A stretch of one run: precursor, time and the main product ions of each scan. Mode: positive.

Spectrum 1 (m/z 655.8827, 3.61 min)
(133.0868, 999),(177.1097, 996),(95.0494, 447),(195.1207, 430),(157.0852, 383),(420.2264, 370),(175.0972, 346),(89.0590, 306),(327.1993, 299),(397.2400, 296),(119.0482, 286),(283.1834, 272),(373.1764, 256),(134.0896, 252),(309.1667, 242),(569.9715, 235),(285.1372, 232),(398.1668, 232),(151.0904, 222),(205.1051, 219),(548.3423, 219),(525.2925, 212)

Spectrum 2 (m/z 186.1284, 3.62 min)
(186.1316, 999),(163.1146, 902),(181.1264, 349),(145.1026, 157),(164.1148, 133),(127.0915, 128),(146.1021, 117),(181.9479, 117),(151.1132, 84),(103.0548, 80),(118.9635, 77),(89.0417, 71),(178.1327, 71),(162.0050, 58),(162.9940, 58),(77.0045, 57),(135.0881, 56),(181.0175, 56),(99.0626, 49),(112.0742, 47)

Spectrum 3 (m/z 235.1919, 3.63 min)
(86.0961, 999),(229.0466, 263),(87.0972, 253),(148.0058, 158),(188.0005, 158),(120.0841, 154),(177.1418, 151),(153.1232, 128),(209.0714, 125),(93.0784, 59)

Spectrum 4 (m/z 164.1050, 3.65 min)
(164.1060, 999),(94.0629, 223),(107.0614, 204),(98.0427, 42)

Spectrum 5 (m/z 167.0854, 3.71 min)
(167.0835, 999),(165.0686, 374),(162.0112, 308),(152.0621, 197),(163.0583, 153),(102.9799, 132)

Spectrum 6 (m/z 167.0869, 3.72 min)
(167.0858, 999),(165.0706, 301),(120.0860, 233),(125.9840, 226),(124.0905, 195),(157.0660, 171),(162.0049, 168),(143.9923, 164),(151.0932, 150)

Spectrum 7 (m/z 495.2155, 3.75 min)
(495.2095, 999),(133.0863, 238),(177.1130, 230),(89.0633, 165),(477.2098, 165),(305.1550, 135),(463.2650, 125),(148.0583, 107),(151.0379, 103),(199.0989, 101),(208.0850, 101),(446.9825, 101),(377.1505, 99),(239.1400, 93),(330.1607, 93),(451.0917, 91),(287.1494, 89),(394.0697, 89),(414.9519, 87),(416.2732, 87),(407.2349, 81),(255.0660, 79)

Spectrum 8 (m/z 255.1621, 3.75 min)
(255.1594, 999),(167.0835, 879),(129.0912, 336),(173.1409, 331),(227.1309, 269),(167.8163, 115),(166.0243, 53)

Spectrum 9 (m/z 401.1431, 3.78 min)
(313.1245, 999),(401.1472, 405),(205.0922, 174),(383.1489, 174),(299.1157, 160),(288.0635, 155),(263.1045, 147),(154.9341, 142),(215.0640, 139),(95.0446, 131),(253.9453, 131),(195.9967, 129),(296.9594, 129),(355.8751, 129),(299.0526, 126),(255.1189, 124),(217.0885, 116),(271.1057, 116),(314.1224, 116),(271.9302, 105),(241.0894, 95),(371.0492, 60)

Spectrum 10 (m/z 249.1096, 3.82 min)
(249.1057, 999),(123.1250, 170),(95.0858, 162),(176.0350, 148),(226.0342, 136),(217.0767, 124),(200.1065, 36)

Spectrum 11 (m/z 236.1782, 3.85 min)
(86.0946, 999),(119.0787, 176),(149.0572, 155),(114.0990, 127),(229.9893, 101),(195.1012, 88),(205.0803, 75),(219.0969, 44)

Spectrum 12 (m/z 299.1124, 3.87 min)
(275.0761, 999),(247.0823, 681),(99.0425, 663),(103.0727, 663),(115.0126, 653),(233.9701, 616),(95.0485, 598),(248.1368, 588),(189.1560, 542),(265.1852, 513),(155.1043, 486),(181.0816, 457),(84.0817, 439),(213.1081, 429),(157.0859, 420),(195.0992, 402),(207.1415, 392),(257.2466, 383),(264.1314, 373),(123.0394, 364),(259.2545, 364),(283.1596, 355)

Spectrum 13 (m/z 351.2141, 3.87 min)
(351.2155, 999),(349.1895, 149),(314.3922, 144),(181.0784, 125),(298.8965, 111),(335.2628, 104),(251.0888, 101),(101.0564, 72),(324.8832, 67),(308.2302, 53),(313.0586, 53),(209.0737, 46),(157.0462, 43)

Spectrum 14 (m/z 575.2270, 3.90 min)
(299.1088, 999),(300.1299, 255),(176.0833, 147),(403.1485, 137),(217.9115, 131),(201.0111, 95),(239.0572, 95),(206.1097, 92),(348.2818, 90),(358.1512, 86),(335.2277, 79),(489.2903, 63),(454.0850, 61),(481.2520, 61),(488.9407, 57)

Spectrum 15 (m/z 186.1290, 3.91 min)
(186.1277, 999),(163.1132, 704),(181.1217, 262),(145.1025, 206),(164.1171, 121),(95.0161, 91),(89.0403, 58),(161.0907, 42),(127.0815, 41),(162.0971, 32),(177.0106, 30)

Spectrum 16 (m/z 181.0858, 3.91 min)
(181.0825, 999),(103.0581, 235),(159.9644, 219),(163.0814, 204)

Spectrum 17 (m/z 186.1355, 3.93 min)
(163.1152, 999),(181.1236, 327),(145.1039, 268),(164.1143, 123),(112.0788, 98),(99.0606, 76),(79.0230, 68),(182.1269, 58),(127.0990, 54),(85.0635, 40)

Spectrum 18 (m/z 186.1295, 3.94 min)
(163.1140, 999),(186.1302, 962),(181.1248, 659),(145.1050, 221),(164.1171, 212),(121.0694, 62),(127.0934, 60),(95.0829, 56),(183.1191, 50),(79.0184, 46),(125.0623, 43),(127.0775, 42),(162.0099, 41)

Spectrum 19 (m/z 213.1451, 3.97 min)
(213.1468, 999),(125.9889, 118),(113.0986, 100),(167.0101, 81),(194.0892, 79),(150.1169, 72),(162.0048, 59),(195.1470, 46),(144.0016, 25)

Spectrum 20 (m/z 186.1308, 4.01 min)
(163.1140, 999),(186.1297, 941),(181.1256, 321),(145.1008, 186),(164.1165, 136),(127.0953, 107),(182.1280, 85)

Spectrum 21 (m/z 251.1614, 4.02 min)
(251.1644, 999),(209.1222, 147),(161.1271, 130),(218.0928, 87),(240.8987, 80),(230.0085, 50)

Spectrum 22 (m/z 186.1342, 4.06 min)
(163.1146, 999),(186.1304, 741),(181.1257, 378),(145.1054, 212),(164.1137, 111),(127.0930, 105),(181.9537, 67)

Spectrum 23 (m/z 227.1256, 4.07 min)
(227.1237, 999),(202.0831, 163),(222.9864, 146),(205.0085, 144),(209.1982, 139),(200.1301, 132),(134.0867, 122),(209.1160, 120),(187.0710, 115),(191.1022, 115),(107.0859, 91),(125.0297, 89),(191.1744, 89)

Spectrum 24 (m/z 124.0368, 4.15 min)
(124.0869, 999),(124.0406, 479),(123.0582, 160),(123.0921, 121)

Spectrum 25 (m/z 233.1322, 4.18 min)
(233.1329, 999),(105.0662, 156),(86.0967, 132),(117.0722, 118),(212.0158, 113),(91.0527, 111),(192.0870, 85),(215.0447, 79),(107.0503, 73),(193.1059, 69),(206.1143, 63),(220.1187, 59),(219.1091, 58),(191.0793, 51),(214.0459, 46),(155.0881, 39),(205.0949, 28),(218.1079, 25)

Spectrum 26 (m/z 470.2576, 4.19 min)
(291.1417, 999),(157.0488, 327),(470.2554, 324),(136.1072, 264),(453.2254, 237),(467.2513, 219),(390.2473, 216),(219.1060, 186),(300.0874, 183),(405.0797, 180),(292.1387, 177),(251.9548, 168),(245.1022, 165),(155.0293, 156),(379.1891, 156),(113.0208, 153),(219.1626, 150),(246.1038, 147),(341.1634, 147),(447.9868, 147),(101.0041, 144),(434.0444, 138)

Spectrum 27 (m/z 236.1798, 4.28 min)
(236.1803, 999),(86.0968, 768),(87.1011, 195),(231.0526, 88),(125.0323, 87),(177.0698, 71),(229.9951, 70)

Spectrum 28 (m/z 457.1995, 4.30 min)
(449.1722, 999),(301.1411, 913),(261.0729, 896),(331.1992, 861),(306.1338, 844),(325.1643, 775),(315.1116, 758),(429.1311, 758),(269.0956, 741),(251.1290, 723),(394.9715, 706),(300.9269, 551),(308.9675, 551),(411.1324, 482),(397.2755, 224)

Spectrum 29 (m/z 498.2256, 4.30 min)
(457.2032, 999),(89.0594, 447),(177.1139, 420),(133.0870, 377),(475.2145, 321),(458.2095, 268),(155.1005, 167),(476.2248, 144),(435.2262, 114),(477.1978, 114),(195.1394, 112),(233.0648, 108),(168.1060, 106),(354.2405, 102),(353.2170, 98),(175.0958, 96),(416.2034, 96),(498.2329, 94),(281.1463, 90),(209.8820, 85),(222.1414, 85),(171.0774, 83)

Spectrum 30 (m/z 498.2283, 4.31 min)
(457.1962, 999),(458.2008, 353),(475.2151, 342),(133.0812, 175),(113.0571, 146),(437.1960, 131),(498.2317, 131),(177.1158, 116),(239.1547, 114),(271.1011, 101),(201.9962, 94),(446.2256, 85),(159.0437, 83),(382.1374, 78),(225.1394, 74),(398.2058, 71),(221.1341, 67),(459.1990, 66),(455.9597, 64),(438.1954, 63),(476.2517, 63),(237.0939, 62)

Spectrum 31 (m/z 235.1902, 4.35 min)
(86.0969, 999),(215.0688, 228),(172.9800, 181),(212.9964, 163),(140.0365, 160),(212.9638, 139),(217.1893, 102),(159.0479, 97),(232.0166, 92),(219.1532, 84),(210.9565, 76),(199.2063, 42)

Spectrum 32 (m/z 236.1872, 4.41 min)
(86.0952, 999),(125.0287, 297),(194.0871, 292),(194.9846, 231),(177.0910, 164),(201.1361, 72)

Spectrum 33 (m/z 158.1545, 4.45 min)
(158.1521, 999),(103.0991, 147)

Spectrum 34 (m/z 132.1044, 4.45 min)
(132.1005, 999),(122.0176, 196),(83.9269, 118)

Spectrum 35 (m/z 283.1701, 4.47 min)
(107.0510, 999),(189.1259, 343),(264.0712, 135),(190.1265, 122),(251.0865, 113),(147.0811, 109),(267.2635, 91),(121.0612, 82),(240.9138, 82),(198.0173, 76),(274.9901, 74),(175.1099, 65),(259.9581, 59)

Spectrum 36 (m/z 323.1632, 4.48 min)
(321.1961, 999),(287.1624, 877),(254.8221, 856),(216.9645, 265)

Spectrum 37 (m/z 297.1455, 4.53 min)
(107.0492, 999),(133.0680, 139),(103.0805, 123),(297.1487, 91),(177.0531, 90),(193.1336, 90),(187.1658, 88),(279.1301, 80),(281.2664, 79),(260.2421, 75),(279.2267, 73)

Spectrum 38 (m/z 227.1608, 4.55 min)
(227.1614, 999),(211.1688, 147),(193.1572, 145),(95.0464, 108),(161.9715, 105),(111.0428, 101),(210.1587, 99),(195.0290, 94),(97.0985, 84),(144.1048, 81),(205.0123, 81),(154.1513, 62),(209.1507, 37)

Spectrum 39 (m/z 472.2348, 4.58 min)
(472.2356, 999),(181.0770, 137),(227.1239, 123),(133.0808, 120),(278.1409, 113),(93.0680, 111),(94.0640, 108),(155.0295, 108),(123.0817, 101),(158.1195, 99),(251.1477, 97),(280.0689, 97),(383.2255, 97),(435.1953, 94),(466.2950, 94),(111.0448, 92),(137.0641, 89),(417.2331, 89),(336.1877, 87),(221.1383, 85),(353.2292, 85),(233.1514, 78)

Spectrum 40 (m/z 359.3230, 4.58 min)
(240.2319, 999),(359.3275, 667),(242.2438, 177),(201.1752, 131),(157.1020, 129),(325.1435, 129),(239.1035, 124),(331.2091, 120),(337.0565, 117),(197.0669, 112),(340.1319, 103),(241.2421, 96),(331.1252, 81),(131.0445, 79),(322.1861, 65),(335.0633, 62),(132.1084, 43)

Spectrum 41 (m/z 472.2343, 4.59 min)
(472.2304, 999),(177.1124, 608),(137.0587, 266),(257.1858, 250),(133.0817, 205),(384.1923, 200),(294.1560, 191),(439.2374, 153),(352.0597, 142),(349.0263, 133),(291.0497, 130),(89.0563, 122),(453.3071, 122),(310.1861, 114),(378.0922, 111),(158.1113, 108),(337.1863, 105),(295.0981, 103),(373.0310, 100),(416.2227, 100),(426.2224, 94),(333.9963, 86)

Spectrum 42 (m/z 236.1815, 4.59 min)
(86.0958, 999),(236.1807, 536),(213.9214, 207),(191.1049, 179),(220.1712, 106),(222.9923, 97)

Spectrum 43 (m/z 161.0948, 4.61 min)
(161.0988, 999),(128.0583, 135)

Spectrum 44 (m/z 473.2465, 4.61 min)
(411.3229, 999),(471.2338, 985),(173.9938, 854),(227.1206, 840),(232.0813, 753),(428.2107, 709),(337.1838, 695),(239.1461, 651),(276.1637, 608),(307.0059, 608),(437.2269, 463),(133.0899, 405),(267.0803, 304),(265.2718, 217),(284.2057, 159)

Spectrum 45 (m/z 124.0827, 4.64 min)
(124.0855, 999),(84.0792, 142)

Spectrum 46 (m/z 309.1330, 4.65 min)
(309.1304, 999),(111.1147, 132),(285.0702, 123),(116.0790, 121),(236.1149, 112),(249.1535, 91),(251.1782, 72),(305.7359, 35),(251.0958, 28)

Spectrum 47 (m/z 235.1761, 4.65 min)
(86.0973, 999),(162.0883, 133),(210.9562, 133),(206.9800, 95),(177.1030, 81)

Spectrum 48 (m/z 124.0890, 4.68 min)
(124.0372, 999),(124.0872, 702),(123.0791, 254)

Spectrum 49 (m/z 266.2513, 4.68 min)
(233.1527, 999),(198.0156, 835),(247.1486, 808),(205.1185, 726),(125.0580, 698),(201.0719, 684)

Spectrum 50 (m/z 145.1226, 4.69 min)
(145.1232, 999),(104.0089, 177),(103.0716, 124)

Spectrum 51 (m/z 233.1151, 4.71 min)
(105.0703, 999),(121.0671, 820),(122.0643, 468),(165.0925, 427),(99.9857, 393),(210.9478, 387),(193.1577, 347),(191.1146, 318)

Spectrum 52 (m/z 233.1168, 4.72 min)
(105.0707, 999),(233.1195, 574),(188.9772, 479),(106.0711, 413),(121.0683, 395),(86.0917, 311),(210.9517, 281),(217.1221, 239),(223.0195, 227),(190.1060, 203),(230.1831, 108)

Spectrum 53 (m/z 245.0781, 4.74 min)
(245.0793, 999),(233.1258, 133),(189.1134, 111),(155.0739, 107),(135.9650, 94),(222.9218, 70),(227.9042, 23)

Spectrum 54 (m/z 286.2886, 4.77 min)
(240.2297, 999),(241.2357, 134),(127.0371, 63),(191.1750, 55),(263.0784, 48),(183.1680, 44),(95.0897, 43)

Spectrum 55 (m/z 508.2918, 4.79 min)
(163.0744, 999),(133.0867, 188),(339.1535, 113),(135.1040, 109),(357.1672, 105),(137.0643, 104),(174.0714, 95),(471.2953, 93),(118.0974, 80),(131.0905, 80),(351.1731, 77),(277.2142, 75),(220.0186, 73),(283.1724, 71),(381.1926, 71),(223.1151, 70),(427.0265, 70),(223.0939, 69),(340.1605, 69),(456.9563, 67),(392.2854, 66),(164.0811, 65)

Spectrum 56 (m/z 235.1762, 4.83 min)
(235.1783, 999),(86.0968, 153),(121.0686, 45),(192.9464, 40),(218.1070, 39),(179.1033, 38),(125.0296, 31),(170.9875, 29),(217.0148, 26),(160.1279, 24),(162.9835, 7)

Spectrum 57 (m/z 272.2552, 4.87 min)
(272.2577, 999),(254.2516, 700),(207.9526, 213),(231.1189, 184),(245.0493, 142),(254.2008, 125),(208.9597, 122),(230.1393, 122),(189.1261, 118),(256.2522, 103),(143.9720, 98),(237.1853, 86),(255.2469, 59),(238.9982, 47),(237.2810, 29)

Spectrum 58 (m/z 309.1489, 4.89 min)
(309.1446, 999),(163.0753, 140),(162.0696, 102),(91.0555, 59),(202.0963, 59),(117.0700, 57),(214.0746, 57),(244.0583, 55),(270.0097, 55),(253.0740, 48),(293.1929, 42),(201.0900, 41),(255.1015, 40),(307.1832, 39),(173.0656, 28),(243.1971, 26),(255.1692, 25)

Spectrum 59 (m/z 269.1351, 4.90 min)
(269.1318, 999),(201.0451, 157),(206.9358, 157),(237.1003, 142),(223.0900, 135),(95.0843, 133),(233.0973, 93),(253.1856, 76),(247.1275, 54)

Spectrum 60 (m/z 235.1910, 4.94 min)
(86.0967, 999),(87.1035, 307),(229.9929, 250)

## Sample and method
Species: Homo sapiens
Acquired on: maXis
Preparation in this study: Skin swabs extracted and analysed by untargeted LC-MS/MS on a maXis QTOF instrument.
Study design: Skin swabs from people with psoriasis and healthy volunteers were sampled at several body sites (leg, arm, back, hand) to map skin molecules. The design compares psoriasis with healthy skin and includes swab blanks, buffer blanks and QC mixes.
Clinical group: psoriasis
Material: skin swab
Project: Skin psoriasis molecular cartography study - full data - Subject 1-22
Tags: Skin, Psoriasis
